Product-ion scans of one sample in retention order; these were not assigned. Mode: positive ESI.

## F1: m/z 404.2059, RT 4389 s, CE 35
m/z,Relative
387.115,100
386.446,19
369.195,3

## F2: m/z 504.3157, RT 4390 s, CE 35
m/z,Relative
486.893,28
486.163,23
484.943,7
474.383,2
473.045,2
469.290,100
462.970,2
460.077,4
451.211,4
411.146,2
387.407,5
383.077,3
331.127,2
325.246,62
307.268,8
301.242,3
285.103,2
280.068,2
233.261,8
215.134,5
172.971,3

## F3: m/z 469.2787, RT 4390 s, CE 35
m/z,Relative
451.216,35
433.209,22
415.314,29
397.400,4
377.215,6
359.204,8
349.245,5
341.278,15
323.325,12
317.214,4
307.225,100
305.291,8
299.276,6
287.222,5
277.209,5
275.176,8
267.151,5
251.191,6
249.216,5
239.268,7
233.204,20
231.217,10
227.207,8
215.159,36
213.169,9
211.179,4
201.022,8
197.181,7
187.098,6
183.063,7
173.170,10
171.189,6
159.010,10
149.037,5
147.082,6
145.019,6

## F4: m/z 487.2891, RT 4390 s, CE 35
m/z,Relative
473.252,3
469.391,32
459.296,7
457.029,2
451.676,2
441.181,100
438.144,3
432.890,5
431.106,3
415.453,4
413.804,2
410.833,3
399.247,5
391.113,4
381.819,8
381.191,5
368.202,4
366.949,4
359.287,2
357.362,6
355.154,3
353.037,4
337.205,2
326.952,2
323.229,2
301.356,2
299.280,3
297.120,2
295.084,3
293.236,3
282.960,3
265.288,5
255.102,8
225.085,3
203.047,5
185.080,2

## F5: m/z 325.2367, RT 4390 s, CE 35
m/z,Relative
307.219,55
289.202,4
269.106,30
268.113,63
251.125,10
235.230,4
233.105,100
217.071,2
215.121,48
205.079,6
173.074,3
159.091,3
148.991,5
146.921,2
135.018,5
133.088,3
130.992,2
123.087,3
121.072,4
95.040,2

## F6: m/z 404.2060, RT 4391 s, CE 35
m/z,Relative
387.176,100
369.391,2
354.890,2
341.227,2

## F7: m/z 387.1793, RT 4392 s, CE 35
m/z,Relative
369.302,16
368.238,6
352.067,2
351.237,2
341.275,4
313.072,3
281.127,100
265.200,32
262.997,53
255.221,2
245.120,14
232.999,19
223.061,3
202.900,6
181.187,2
145.058,9
137.098,9
127.001,36
118.990,25

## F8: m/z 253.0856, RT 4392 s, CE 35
m/z,Relative
238.154,22
235.111,5
225.199,10
211.261,3
207.127,2
197.109,6
185.015,4
167.023,2
151.870,5
151.041,100
128.967,10
102.865,3
94.921,3

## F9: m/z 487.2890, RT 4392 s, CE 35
m/z,Relative
469.253,56
459.552,2
452.452,3
451.272,9
445.146,2
442.461,2
441.205,100
433.316,6
425.082,3
419.224,4
415.275,3
406.460,5
404.934,5
402.088,4
398.973,2
395.412,15
374.168,2
373.258,2
367.090,3
359.205,6
345.343,5
341.054,3
337.011,2
325.320,8
323.297,3
319.278,4
311.187,5
308.932,2
307.110,34
299.239,2
297.125,4
286.144,4
283.115,2
255.118,4
233.108,3
187.106,4

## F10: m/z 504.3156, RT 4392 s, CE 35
m/z,Relative
487.803,19
487.178,38
474.740,6
472.874,4
470.296,24
469.459,6
461.485,11
459.388,10
451.368,2
445.163,4
442.210,2
417.339,6
411.443,3
404.958,3
388.367,4
379.440,3
371.991,2
371.375,4
357.255,5
345.062,3
329.230,3
326.167,18
308.128,4
301.109,100
299.007,2
263.051,3
191.053,2
185.875,5

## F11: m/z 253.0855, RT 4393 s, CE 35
m/z,Relative
238.148,18
234.943,3
225.164,6
211.046,2
196.980,5
168.949,2
152.008,3
150.955,100
129.029,7

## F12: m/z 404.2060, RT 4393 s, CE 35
m/z,Relative
387.103,100
386.249,12
385.222,3
369.219,2
281.116,2

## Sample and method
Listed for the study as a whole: Petroselinum crispum, blank sample
MS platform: LTQ-FT (Thermo Fisher Scientific)
Run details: tissue: shoot; organism: Petroselinum crispum; treatment: greenhouse grown
Title: LC-MS analysis of parsley
